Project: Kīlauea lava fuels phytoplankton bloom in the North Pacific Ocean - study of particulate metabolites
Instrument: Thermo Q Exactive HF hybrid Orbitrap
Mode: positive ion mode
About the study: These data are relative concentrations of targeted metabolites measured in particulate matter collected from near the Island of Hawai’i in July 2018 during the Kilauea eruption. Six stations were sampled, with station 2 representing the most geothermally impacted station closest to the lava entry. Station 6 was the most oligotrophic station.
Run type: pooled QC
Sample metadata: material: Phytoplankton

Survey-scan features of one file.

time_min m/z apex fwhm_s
0.70 380.7697 5.7e6 2
0.70 442.7225 5.0e6 2
0.70 326.8051 4.6e6 2
0.70 498.6841 4.2e6 2
0.70 500.6812 3.9e6 2
0.70 438.7285 3.3e6 2
0.70 360.7722 3.0e6 4
0.70 444.7196 2.1e6 2
0.70 502.6782 2.1e6 2
0.70 244.8551 2.0e6 4
0.70 560.6368 2.0e6 2
0.70 222.8677 2.0e6 2
0.70 386.7608 1.9e6 2
0.70 242.8580 1.8e6 3
0.70 358.7751 1.8e6 3
0.70 496.6870 1.8e6 2
0.70 340.7821 1.4e6 2
0.70 398.7407 1.3e6 2
0.70 224.8647 1.2e6 2
0.70 488.7156 1.1e6 2
0.70 124.8975 1.1e6 2
0.70 554.6457 1.1e6 2
0.70 456.6995 1.1e6 2
0.70 742.5448 1.1e6 1
0.70 126.8954 1.0e6 2
0.70 672.5601 1.0e6 2
0.70 400.7379 1.0e6 2
0.70 328.8022 9.5e5 2
0.70 338.7850 9.4e5 2
0.70 604.6329 8.5e5 2
0.70 396.7436 8.3e5 2
0.70 458.6965 8.1e5 2
0.70 246.8522 8.0e5 3
0.70 216.9226 2.7e7 2
0.70 206.8939 2.0e7 2
0.70 157.1699 1.8e7 2
0.70 208.8909 1.3e7 2
0.70 264.8524 1.2e7 2
0.70 266.8495 1.2e7 2
0.70 392.7955 7.2e6 2
0.70 90.9771 6.7e6 2
0.70 332.8399 5.5e6 2
0.70 334.8369 5.4e6 2
0.70 390.7985 5.3e6 2
0.70 236.0715 5.2e6 4
0.70 450.7543 4.9e6 2
0.70 274.8812 4.8e6 2
0.70 508.7132 3.5e6 2
0.70 394.7927 3.5e6 2
0.70 268.8465 3.5e6 2
0.70 402.8244 3.4e6 2
0.70 276.8783 3.2e6 2
0.70 448.7573 3.2e6 2
0.70 452.7514 3.2e6 2
0.70 510.7103 2.7e6 2
0.70 566.6717 2.5e6 2
0.70 518.7420 2.4e6 1
0.70 148.9353 2.3e6 2
0.70 312.8424 2.3e6 2
0.70 568.6688 2.2e6 2
0.70 252.8868 2.2e6 2
0.70 576.7005 2.0e6 2
0.70 370.8012 1.9e6 2
0.70 310.8454 1.9e6 2
0.70 210.8879 1.9e6 2
0.70 626.6275 1.8e6 2
0.70 336.8339 1.7e6 2
0.70 232.8966 1.7e6 2
0.70 428.7599 1.7e6 2
0.70 506.7161 1.6e6 2
0.70 624.6304 1.5e6 2
0.70 520.7390 1.5e6 1
0.70 516.7449 1.5e6 1
0.70 634.6592 1.4e6 1
0.70 578.6977 1.4e6 1
0.70 368.8041 1.4e6 2
0.70 486.7185 1.3e6 2
0.70 380.8300 1.3e6 2
0.70 378.8329 1.2e6 1
0.70 426.7628 1.1e6 2
0.70 564.6746 1.1e6 2
0.70 496.7474 1.1e6 2
0.70 574.7035 1.1e6 1
0.70 628.6247 1.1e6 2
0.70 570.6660 1.1e6 2
0.70 282.8234 1.1e6 2
0.70 280.8263 1.1e6 2
0.70 512.7074 1.1e6 2
0.70 546.6745 1.1e6 2
0.70 636.6564 1.0e6 2
0.70 684.5860 1.0e6 2
0.70 408.7695 9.7e5 2
0.70 544.6774 9.7e5 2
0.70 436.7916 9.6e5 2
0.70 278.8932 9.4e5 2
0.70 682.5890 9.0e5 2
0.70 694.6147 8.9e5 1
0.70 692.6177 8.8e5 1
0.70 328.8203 8.6e5 3
0.70 686.5832 8.5e5 2
0.70 150.9323 8.4e5 2
0.70 454.7484 8.2e5 2
0.70 744.5415 8.2e5 2
0.70 752.5733 8.1e5 1
0.71 156.0421 1.7e7 1
0.71 226.9514 5.5e6 1
0.71 158.9640 4.1e6 2
0.71 400.8274 3.0e6 1
0.71 342.8687 2.8e6 2
0.71 460.7831 2.4e6 1
0.71 262.9156 2.2e6 2
0.71 458.7860 2.0e6 1
0.71 344.8658 1.8e6 1
0.71 184.0944 1.8e6 2
0.71 320.8742 1.4e6 2
0.71 462.7802 1.3e6 1
0.71 137.0631 1.2e6 2
0.71 284.9100 1.2e6 1
0.71 204.9570 1.1e6 2
0.71 322.8713 1.1e6 2
0.71 247.1652 1.1e6 2
0.71 438.7887 1.1e6 2
0.71 528.7708 9.9e5 1
0.71 586.7294 9.8e5 1
0.71 404.8216 9.6e5 1
0.71 140.0682 3.2e7 2
0.71 104.1074 2.5e7 2
0.71 154.0838 1.7e6 1
0.72 98.0581 6.9e6 2
0.72 269.1252 1.9e6 1
0.72 121.0684 1.5e6 2
0.72 377.1457 8.8e5 3
0.72 135.0474 7.4e7 2
0.72 116.0709 2.1e6 2
0.72 123.1147 1.1e6 2
0.72 236.1493 9.1e5 3
0.72 148.0604 8.7e5 3
0.73 132.1020 2.5e7 3
0.73 151.1441 1.1e7 2
0.73 162.1124 6.8e6 3
0.73 193.1547 9.8e5 1
0.73 193.0530 8.3e5 2
0.73 118.0865 8.2e7 2
0.73 143.0815 1.5e7 3
0.73 165.0580 3.0e6 3
0.73 176.1281 1.8e6 3
0.73 160.0968 9.3e5 3
0.74 179.0736 1.1e7 3
0.74 340.7935 8.3e5 7
0.74 126.1366 2.1e6 2
0.74 282.8348 9.1e5 7
0.74 338.7965 8.2e5 7
0.75 164.9205 7.9e6 10
0.75 245.1133 2.0e6 3
0.75 179.0048 1.5e6 3
0.75 280.8378 1.4e6 7
0.75 146.1175 1.9e7 2
0.75 222.8791 2.3e6 9
0.76 144.1019 8.3e6 5
0.76 353.0557 2.3e6 2
0.76 375.0377 1.4e6 2
0.77 246.0973 1.4e6 2
0.77 152.0706 1.3e6 3
0.78 155.0815 4.9e6 4
0.78 158.1176 8.6e5 4
0.79 141.0658 1.2e6 3
0.79 138.0550 3.8e7 4
0.80 95.0496 1.9e6 5
0.81 201.1235 1.4e6 3
0.81 157.0972 1.2e6 5
0.81 169.0721 8.5e5 4
0.82 151.0615 1.5e6 5
0.83 329.1345 9.2e5 3
0.84 212.1395 2.3e6 2
0.84 170.1176 1.3e6 4
0.85 142.9386 2.3e6 11
0.85 124.0416 1.6e6 3
0.85 150.0775 9.0e5 2
0.86 246.0974 2.8e6 3
0.87 112.0509 1.0e6 2
0.88 153.0738 1.2e7 2
0.88 171.0844 9.9e6 2
0.88 160.1333 2.5e6 3
0.88 154.0772 9.9e5 2
0.88 172.0877 8.3e5 2
0.88 193.0894 7.7e6 2
0.88 166.0863 3.8e6 2
0.88 204.1232 3.3e6 2
0.88 95.0496 2.7e6 5
0.88 133.0991 2.5e6 2
0.88 131.0704 1.8e6 2
0.88 303.1552 1.1e6 2
0.88 307.0834 8.3e5 1
0.89 158.1176 1.0e6 2
0.89 132.1020 4.9e6 2
0.89 124.0396 2.6e6 2
0.89 271.1290 2.1e6 1
0.89 259.1290 1.6e6 2
0.89 182.0674 1.4e6 2
0.89 189.0758 1.3e6 1
0.89 347.1451 1.2e6 2
0.89 130.0500 1.0e6 2
0.90 329.1345 7.6e6 2
0.90 139.0503 1.4e6 2
0.90 245.0989 1.2e6 2
0.90 136.0619 1.3e7 2
0.90 167.0229 8.6e5 2
0.91 202.0326 9.0e5 2
0.92 152.0567 4.4e7 2
0.92 173.0785 7.7e6 2
0.92 174.0387 5.1e6 2
0.92 169.0357 2.0e6 2
0.92 151.0966 1.3e6 2
0.92 124.0413 1.2e6 6
0.93 285.1446 7.6e6 2
0.93 95.0496 2.2e6 5
0.94 123.0554 1.6e6 2
0.97 180.1019 4.2e6 2
0.98 182.0812 3.2e6 2
0.98 180.0516 9.9e5 2
0.98 136.0758 9.4e5 2
0.98 185.1649 8.9e5 2
0.99 357.1657 4.6e6 3
1.00 172.9564 1.2e6 105
1.01 131.9743 1.0e6 165
1.02 260.1129 3.2e6 2
1.02 113.9640 3.0e6 177
1.02 121.0398 1.6e6 2
1.02 182.9852 1.5e6 420
1.02 139.0502 1.0e6 2
1.03 98.5125 1.2e6 185
1.03 268.1040 9.9e6 2
1.03 273.0892 2.1e6 2
1.03 136.0618 1.6e6 2
1.05 95.0496 2.1e6 4
1.06 217.1045 5.5e6 2
1.06 195.1227 1.7e6 2
1.07 137.0458 8.4e6 2
1.07 168.0516 2.1e6 2
1.07 157.0835 2.7e6 3
1.07 199.1805 1.3e6 2
1.08 257.1859 1.9e6 2
1.10 164.0567 1.4e6 2
1.12 174.1365 1.4e6 2
1.13 120.0810 2.6e6 3
1.13 166.0862 3.3e6 3
1.16 285.1444 4.1e6 3
1.21 157.0835 1.7e6 2
1.21 135.1016 8.7e5 3
1.24 158.9613 1.8e6 199
1.28 194.1177 1.5e6 13
1.31 239.1489 1.6e6 3
1.31 261.1310 1.2e6 3
1.32 100.0761 1.3e6 50
1.42 239.1754 4.8e6 2
1.62 114.0916 1.3e6 5
1.63 300.2017 1.2e6 3
1.67 158.0270 2.9e6 26
1.68 214.0894 5.7e7 26
1.68 141.0005 1.9e6 26
1.69 95.0496 4.2e6 41
1.71 171.9929 1.0e6 326
1.82 120.0238 1.0e6 64
1.90 199.9880 1.2e6 166
1.95 205.0972 9.8e5 3
1.95 188.0706 9.7e5 3
2.06 149.0234 1.0e6 6
2.10 344.2280 1.3e6 3
2.16 120.0238 9.8e5 8
2.23 120.0238 9.9e5 7
2.37 148.1058 3.1e7 3
2.37 165.1324 5.6e6 3
2.37 149.1092 3.3e6 3
2.37 147.0996 2.4e6 2
2.41 120.0238 1.0e6 9
2.57 120.0238 9.8e5 5
2.61 178.1338 1.5e6 6
2.63 120.0238 9.8e5 3
2.69 120.0238 9.6e5 3
2.73 120.0238 1.0e6 5
2.79 388.2542 8.2e5 4
2.80 120.0238 9.5e5 4
2.86 120.0237 9.3e5 1
2.90 120.0238 1.0e6 3
2.92 120.0238 1.0e6 2
2.97 120.0238 1.0e6 2
3.00 120.0238 9.7e5 2
3.05 120.0238 9.4e5 3
3.19 120.0238 9.7e5 4
3.25 120.0238 9.3e5 3
3.29 120.0238 9.3e5 3
3.34 120.0238 8.8e5 3
3.39 120.0238 8.8e5 3
3.45 120.0238 8.6e5 4
3.52 120.0238 8.4e5 6
3.74 199.9879 1.2e6 3
3.77 199.9879 1.2e6 3
3.89 199.9879 1.3e6 6
4.26 383.1531 1.6e6 3
4.30 199.9879 1.3e6 33
4.32 121.9663 1.1e6 5
4.33 144.9821 3.2e7 5
4.47 199.9879 1.3e6 2
4.69 95.0496 1.0e6 22
4.79 199.9879 1.3e6 59
4.96 181.1019 4.5e6 3
4.96 134.0903 1.1e6 3
5.65 143.0396 1.9e6 472
6.38 97.9918 3.9e6 631
6.57 200.1465 1.4e6 62
6.59 123.0405 8.3e5 30
6.67 199.9879 1.0e6 20
6.79 123.0405 8.0e5 9
7.12 199.9879 9.6e5 129
7.18 123.0405 8.3e5 25
7.30 123.0405 8.3e5 7
7.56 145.0352 2.9e6 502
7.59 123.0405 8.3e5 15
7.65 246.2428 2.5e6 21
7.79 154.9902 5.0e6 534
7.96 226.1801 2.1e6 3
7.96 244.1908 1.7e6 3
8.26 182.1360 1.3e6 28
8.28 94.0456 1.1e6 553
8.46 228.1958 2.1e6 7
8.62 311.1853 9.9e5 3
8.89 274.2740 1.2e6 4
8.90 110.0203 7.6e6 558
8.93 188.0617 2.1e6 28
9.06 111.0394 5.4e6 55
9.07 274.2738 6.5e7 4
9.09 230.2478 2.5e6 4
9.10 102.0342 2.4e7 524
9.10 122.5473 1.6e7 483
9.10 139.0179 1.2e7 463
9.10 208.0394 3.3e6 504
9.10 180.0444 2.7e6 408
9.10 102.5359 2.2e6 510
9.10 123.0489 1.8e6 472
9.10 199.9880 9.3e5 4
9.12 194.1176 1.4e6 793
9.18 173.0302 1.5e6 492
9.25 290.2689 1.4e6 3
9.37 272.2584 9.1e5 4
10.13 196.0168 9.6e5 433
10.16 302.3054 3.2e6 3
10.26 277.1799 1.3e6 3
10.96 313.1435 2.7e6 3
10.96 149.0234 1.5e6 4
11.36 118.0654 5.3e6 446
11.43 213.9829 9.1e5 487
11.72 270.2792 1.4e6 3
11.91 425.2874 1.4e6 4
12.28 271.2744 8.1e5 3
12.49 198.0106 2.2e6 513
13.10 338.3418 1.0e6 3
14.44 537.5358 1.7e6 4
14.79 565.5669 1.3e6 5
14.90 663.4539 1.3e6 3
